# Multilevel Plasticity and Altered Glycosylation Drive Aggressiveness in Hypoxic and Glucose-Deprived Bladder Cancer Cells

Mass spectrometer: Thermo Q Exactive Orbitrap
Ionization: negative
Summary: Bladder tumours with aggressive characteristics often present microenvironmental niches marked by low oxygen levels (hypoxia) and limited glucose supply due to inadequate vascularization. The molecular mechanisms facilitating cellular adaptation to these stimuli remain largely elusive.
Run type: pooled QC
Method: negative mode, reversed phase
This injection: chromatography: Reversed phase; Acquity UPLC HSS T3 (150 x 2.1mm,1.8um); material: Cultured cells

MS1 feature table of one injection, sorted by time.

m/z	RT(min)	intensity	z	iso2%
180.066	6.02	6.9e4	-	-
249.154	6.02	6.4e4	-	-
288.937	6.05	6.0e5	-	-
440.817	6.05	1.1e5	-	-
283.193	6.05	7.2e4	-	-
306.860	6.05	6.8e4	-	-
308.908	6.05	6.7e4	-	-
121.906	6.05	6.3e4	-	-
387.879	6.05	6.0e4	-	-
178.949	6.07	3.4e5	-	-
174.949	6.07	1.2e5	-	-
303.913	6.07	1.1e5	-	-
483.808	6.07	1.0e5	-	-
255.161	6.07	8.8e4	-	-
154.037	6.07	6.3e4	-	-
161.933	6.07	6.0e4	-	-
387.843	6.07	5.7e4	-	-
375.817	6.09	8.3e4	-	-
534.806	6.09	7.5e4	-	-
283.265	6.09	5.9e4	-	-
467.836	6.11	9.2e4	-	-
326.852	6.11	8.7e4	-	-
378.846	6.11	7.6e4	-	-
360.971	6.11	5.7e4	-	-
174.894	6.11	5.7e4	-	-
239.129	6.13	2.3e5	-	-
150.946	6.13	1.5e5	-	-
227.202	6.13	1.1e5	-	-
215.165	6.13	8.0e4	-	-
123.008	6.13	6.6e4	-	-
223.101	6.16	4.5e5	-	-
372.903	6.16	1.9e5	-	-
438.858	6.16	8.9e4	-	-
276.898	6.16	7.8e4	-	-
117.018	6.16	5.7e4	-	-
130.965	6.16	5.1e4	-	-
166.924	6.18	6.2e5	-	-
324.865	6.18	1.4e5	-	-
292.891	6.18	1.3e5	-	-
176.952	6.18	1.3e5	-	-
190.935	6.18	8.0e4	-	-
356.926	6.18	6.6e4	-	-
178.923	6.18	6.0e4	-	-
129.019	6.18	5.9e4	-	-
157.863	6.18	5.8e4	-	-
127.039	6.18	5.7e4	-	-
194.956	6.18	5.2e4	-	-
174.948	6.20	1.4e5	-	-
387.860	6.20	1.0e5	-	-
360.841	6.20	9.4e4	-	-
311.877	6.20	7.5e4	-	-
163.872	6.20	5.4e4	-	-
144.923	6.22	7.3e4	-	-
190.943	6.22	6.9e4	-	-
134.914	6.22	6.1e4	-	-
148.949	6.25	3.1e5	-	-
174.968	6.25	1.9e5	-	-
309.172	6.25	1.6e5	-	-
187.876	6.25	1.3e5	-	-
305.919	6.25	1.1e5	-	-
211.947	6.25	6.5e4	-	-
211.908	6.25	5.8e4	-	-
125.883	6.25	5.8e4	-	-
164.934	6.25	5.5e4	-	-
245.895	6.25	5.1e4	-	-
247.873	6.27	2.0e5	-	-
187.843	6.27	1.1e5	-	-
214.891	6.27	1.1e5	-	-
387.878	6.27	6.5e4	-	-
175.018	6.27	6.5e4	-	-
200.012	6.29	7.0e5	-	-
206.922	6.29	4.7e5	-	-
202.009	6.29	2.6e5	-	-
263.877	6.29	6.8e4	-	-
172.142	6.29	6.4e4	-	-
375.817	6.31	8.0e4	-	-
140.985	6.33	4.1e5	-	-
224.166	6.33	2.2e5	-	-
405.865	6.33	9.2e4	-	-
194.082	6.33	8.6e4	-	-
512.301	6.36	3.0e5	-	-
176.961	6.36	1.8e5	-	-
156.895	6.36	1.2e5	-	-
274.892	6.36	9.9e4	-	-
278.908	6.36	8.5e4	-	-
215.881	6.38	6.1e5	-	-
451.863	6.38	5.8e4	-	-
187.942	6.38	5.4e4	-	-
267.161	6.40	9.1e4	-	-
177.966	6.40	9.0e4	-	-
311.859	6.40	8.0e4	-	-
534.807	6.40	6.6e4	-	-
121.906	6.40	6.2e4	-	-
114.001	6.40	5.1e4	-	-
160.982	6.40	4.9e4	-	-
160.976	6.42	3.9e5	-	-
174.942	6.42	2.3e5	-	-
174.964	6.42	1.2e5	-	-
267.849	6.42	1.1e5	-	-
214.891	6.42	1.0e5	-	-
226.945	6.42	8.9e4	-	-
338.895	6.42	7.1e4	-	-
315.805	6.42	5.4e4	-	-
464.824	6.42	5.3e4	-	-
502.860	6.42	5.1e4	-	-
319.891	6.44	6.0e5	-	-
279.161	6.44	5.8e5	-	-
431.185	6.44	1.9e5	-	-
187.873	6.44	1.9e5	-	-
193.877	6.44	1.6e5	-	-
181.900	6.44	1.2e5	-	-
118.965	6.44	1.1e5	-	-
214.895	6.44	9.7e4	-	-
116.920	6.44	6.2e4	-	-
317.832	6.44	5.8e4	-	-
192.910	6.44	5.3e4	-	-
242.944	6.47	6.5e5	-	-
211.134	6.47	3.6e5	-	-
130.983	6.47	3.1e5	-	-
176.961	6.47	1.8e5	-	-
309.861	6.47	1.7e5	-	-
214.862	6.47	1.5e5	-	-
253.218	6.47	1.3e5	-	-
189.843	6.47	1.2e5	-	-
189.871	6.47	1.1e5	-	-
449.849	6.47	9.9e4	-	-
146.928	6.47	8.1e4	-	-
216.854	6.47	7.9e4	-	-
190.913	6.47	7.9e4	-	-
308.908	6.47	7.7e4	-	-
241.218	6.47	7.4e4	-	-
146.955	6.47	7.2e4	-	-
112.978	6.47	6.3e4	-	-
162.827	6.47	6.0e4	-	-
148.942	6.47	5.8e4	-	-
159.979	6.49	3.3e5	-	-
187.847	6.49	1.8e5	-	-
136.932	6.49	1.5e5	-	-
201.150	6.49	1.3e5	-	-
475.199	6.49	9.1e4	-	-
183.004	6.49	8.0e4	-	-
272.960	6.49	6.9e4	-	-
362.875	6.49	6.3e4	-	-
160.830	6.49	6.2e4	-	-
195.139	6.51	4.5e5	-	-
235.171	6.51	2.1e5	-	-
174.962	6.51	1.0e5	-	-
257.998	6.51	9.7e4	-	-
180.862	6.51	6.0e4	-	-
356.926	6.51	5.5e4	-	-
174.970	6.53	2.0e5	-	-
447.136	6.53	1.1e5	-	-
179.903	6.55	2.8e5	-	-
176.961	6.55	2.0e5	-	-
214.899	6.55	1.5e5	-	-
227.166	6.55	1.2e5	-	-
214.869	6.55	8.4e4	-	-
211.947	6.55	6.0e4	-	-
160.854	6.55	5.4e4	-	-
512.301	6.58	5.8e5	-	-
498.265	6.58	5.1e5	1	-
310.903	6.58	6.9e4	-	-
279.050	6.60	9.0e4	-	-
302.058	6.62	5.0e5	-	-
310.016	6.62	4.8e5	-	-
433.013	6.62	4.5e5	-	-
304.072	6.62	4.1e5	-	-
271.105	6.62	3.9e5	-	-
320.045	6.62	3.4e5	-	-
417.041	6.62	3.4e5	-	-
337.035	6.62	3.0e5	-	-
293.026	6.62	2.7e5	-	-
353.037	6.62	2.6e5	-	-
282.997	6.62	2.4e5	-	-
355.070	6.62	2.3e5	-	-
586.317	6.62	2.3e5	-	-
277.053	6.62	2.3e5	-	-
449.175	6.62	1.9e5	-	-
399.208	6.62	1.8e5	-	-
271.192	6.62	1.7e5	-	-
371.042	6.62	1.6e5	-	-
450.003	6.62	1.6e5	-	-
422.984	6.62	1.6e5	-	-
432.016	6.62	1.6e5	-	-
284.994	6.62	1.5e5	-	-
312.013	6.62	1.4e5	-	-
420.990	6.62	1.3e5	-	-
482.996	6.62	1.2e5	-	-
401.063	6.62	1.2e5	-	-
434.031	6.62	1.0e5	-	-
301.059	6.62	8.8e4	-	-
128.996	6.62	6.1e4	-	-
178.865	6.62	6.1e4	-	-
187.792	6.62	4.9e4	-	-
187.853	6.64	1.2e5	-	-
233.809	6.64	4.9e4	-	-
450.264	6.66	4.4e5	1	-
293.177	6.66	2.5e5	-	-
187.854	6.66	8.6e4	-	-
154.900	6.66	5.3e4	-	-
176.961	6.69	1.9e5	-	-
295.156	6.69	1.6e5	-	-
149.887	6.69	8.1e4	-	-
342.824	6.69	6.0e4	-	-
308.886	6.69	5.5e4	-	-
174.894	6.71	5.5e4	-	-
256.839	6.71	5.2e4	-	-
538.317	6.73	5.9e5	1	-
215.165	6.73	1.2e5	-	-
214.891	6.73	8.0e4	-	-
376.814	6.73	7.9e4	-	-
185.082	6.73	7.1e4	-	-
483.809	6.73	6.2e4	-	-
356.925	6.73	5.5e4	-	-
275.918	6.73	5.0e4	-	-
286.977	6.75	1.8e5	-	-
213.150	6.75	1.2e5	-	-
281.140	6.75	9.1e4	-	-
322.918	6.75	9.1e4	-	-
249.870	6.75	7.9e4	-	-
353.871	6.75	7.1e4	-	-
276.897	6.75	7.0e4	-	-
92.919	6.75	6.0e4	-	-
94.980	6.75	5.6e4	-	-
249.150	6.77	2.0e5	-	-
305.079	6.77	1.9e5	-	-
127.039	6.77	6.5e4	-	-
172.142	6.77	5.8e4	-	-
90.027	6.77	5.4e4	-	-
204.967	6.77	5.3e4	-	-
178.904	6.77	5.3e4	-	-
329.846	6.80	6.0e4	-	-
187.929	6.80	5.5e4	-	-
176.961	6.82	1.8e5	-	-
325.834	6.82	6.7e4	-	-
375.817	6.82	6.0e4	-	-
318.908	6.82	5.5e4	-	-
280.906	6.82	5.0e4	-	-
483.382	6.84	2.8e5	-	-
443.278	6.84	2.3e5	-	-
219.176	6.84	8.9e4	-	-
438.858	6.84	7.8e4	-	-
467.836	6.84	7.6e4	-	-
144.923	6.84	6.5e4	-	-
378.846	6.84	6.0e4	-	-
337.893	6.84	5.7e4	-	-
114.988	6.86	2.1e5	-	-
135.912	6.86	2.0e5	-	-
174.964	6.86	1.2e5	-	-
289.939	6.86	9.9e4	-	-
174.966	6.86	7.9e4	-	-
150.915	6.86	5.9e4	-	-
852.578	6.86	5.8e4	-	-
121.999	6.86	5.7e4	-	-
248.888	6.86	5.6e4	-	-
173.831	6.86	5.6e4	-	-
450.264	6.88	2.3e5	-	-
174.948	6.88	1.1e5	-	-
188.972	6.88	7.3e4	-	-
351.186	6.88	6.5e4	-	-
281.856	6.88	6.4e4	-	-
130.965	6.88	5.8e4	-	-
456.789	6.88	5.8e4	-	-
120.898	6.88	5.3e4	-	-
344.958	6.88	4.6e4	-	-
257.920	6.91	1.3e5	-	-
360.841	6.91	7.6e4	-	-
387.878	6.91	7.2e4	-	-
226.909	6.91	4.8e4	-	-
101.060	6.93	7.4e4	-	-
408.253	6.93	7.1e4	-	-
311.859	6.93	6.5e4	-	-
92.919	6.93	5.3e4	-	-
227.083	6.95	1.2e5	-	-
518.833	6.95	6.8e4	-	-
195.855	6.97	4.8e5	-	-
217.098	6.97	3.0e5	-	-
148.967	6.97	2.1e5	-	-
241.182	6.97	1.3e5	-	-
225.150	6.97	1.2e5	-	-
214.863	6.97	8.6e4	-	-
275.918	6.97	5.6e4	-	-
451.863	6.97	5.4e4	-	-
144.102	7.00	2.4e5	-	-
188.093	7.00	2.3e5	-	-
574.293	7.00	1.6e5	-	-
301.240	7.00	1.4e5	-	-
400.345	7.00	1.1e5	-	-
267.092	7.00	5.9e4	-	-
197.852	7.02	5.6e5	1	-
175.951	7.02	8.7e4	-	-
185.022	7.02	5.5e4	-	-
173.831	7.02	5.3e4	-	-
157.863	7.02	5.1e4	-	-
459.204	7.04	5.7e5	1	-
212.865	7.04	3.6e5	-	-
176.961	7.04	1.7e5	-	-
138.859	7.04	1.3e5	-	-
214.891	7.04	8.0e4	-	-
227.166	7.04	7.2e4	-	-
164.874	7.04	6.5e4	-	-
163.872	7.04	5.9e4	-	-
384.848	7.04	5.6e4	-	-
123.008	7.04	5.5e4	-	-
129.019	7.04	5.4e4	-	-
186.873	7.04	5.3e4	-	-
208.098	7.06	6.7e5	-	-
296.884	7.06	8.9e4	-	-
99.008	7.06	5.6e4	-	-
233.809	7.06	4.9e4	-	-
356.926	7.08	6.7e4	-	-
334.866	7.08	6.0e4	-	-
190.858	7.11	2.7e5	-	-
101.951	7.11	2.2e5	-	-
476.280	7.11	2.2e5	-	-
369.873	7.11	1.2e5	-	-
290.935	7.11	9.2e4	-	-
208.872	7.11	7.0e4	-	-
193.959	7.11	5.6e4	-	-
194.956	7.11	5.6e4	-	-
168.920	7.11	5.4e4	-	-
174.969	7.13	1.5e5	-	-
257.213	7.13	7.6e4	-	-
199.134	7.13	5.1e4	-	-
139.872	7.15	2.0e5	-	-
187.875	7.15	1.5e5	-	-
174.948	7.15	1.5e5	-	-
187.852	7.15	1.4e5	-	-
222.851	7.15	1.3e5	-	-
265.852	7.15	1.3e5	-	-
189.871	7.15	1.0e5	-	-
214.869	7.15	8.9e4	-	-
189.849	7.15	8.9e4	-	-
120.898	7.15	5.5e4	-	-
152.903	7.17	2.3e5	-	-
564.333	7.17	2.0e5	-	-
338.896	7.17	1.2e5	-	-
418.896	7.17	9.1e4	-	-
180.862	7.17	6.0e4	-	-
612.333	7.19	5.4e5	1	-
326.852	7.19	8.8e4	-	-
209.101	7.19	8.1e4	-	-
327.255	7.19	8.0e4	-	-
526.317	7.19	7.7e4	-	-
281.250	7.22	6.4e5	1	-
470.350	7.22	4.5e5	1	-
243.197	7.22	2.3e5	-	-
187.846	7.22	1.5e5	-	-
187.868	7.22	9.5e4	-	-
293.177	7.22	7.1e4	-	-
214.891	7.22	6.4e4	-	-
280.906	7.22	5.9e4	-	-
195.874	7.22	5.9e4	-	-
356.977	7.22	5.3e4	-	-
193.950	7.22	5.0e4	-	-
150.915	7.22	4.5e4	-	-
167.937	7.22	4.4e4	-	-
174.943	7.24	1.7e5	-	-
285.208	7.24	1.3e5	-	-
174.970	7.24	1.2e5	-	-
189.843	7.24	9.8e4	-	-
215.165	7.24	7.7e4	-	-
168.875	7.24	7.3e4	-	-
191.862	7.24	6.6e4	-	-
117.018	7.24	5.7e4	-	-
178.840	7.26	1.9e5	-	-
502.861	7.26	5.8e4	-	-
191.929	7.26	5.8e4	-	-
274.910	7.26	5.7e4	-	-
175.968	7.28	5.8e5	-	-
393.251	7.28	4.4e5	-	-
245.985	7.28	3.4e5	-	-
218.983	7.28	3.0e5	-	-
246.887	7.28	1.5e5	-	-
389.893	7.28	8.1e4	-	-
104.953	7.28	5.7e4	-	-
90.027	7.28	5.5e4	-	-
321.905	7.30	5.3e5	-	-
178.843	7.30	3.7e5	-	-
293.141	7.30	3.2e5	-	-
476.280	7.30	1.8e5	-	-
239.914	7.30	1.7e5	-	-
187.854	7.30	1.1e5	-	-
129.019	7.30	4.8e4	-	-
199.850	7.33	4.5e5	-	-
174.948	7.33	1.3e5	-	-
187.853	7.33	1.2e5	-	-
112.990	7.33	8.2e4	-	-
189.849	7.33	8.0e4	-	-
171.834	7.33	7.0e4	-	-
241.218	7.33	6.5e4	-	-
160.835	7.33	5.1e4	-	-
176.826	7.35	8.1e4	-	-
189.851	7.35	6.3e4	-	-
317.070	7.37	3.3e5	-	-
315.076	7.37	2.2e5	-	-
297.048	7.37	2.0e5	-	-
220.854	7.37	1.9e5	-	-
316.073	7.37	1.7e5	-	-
318.088	7.37	1.5e5	-	-
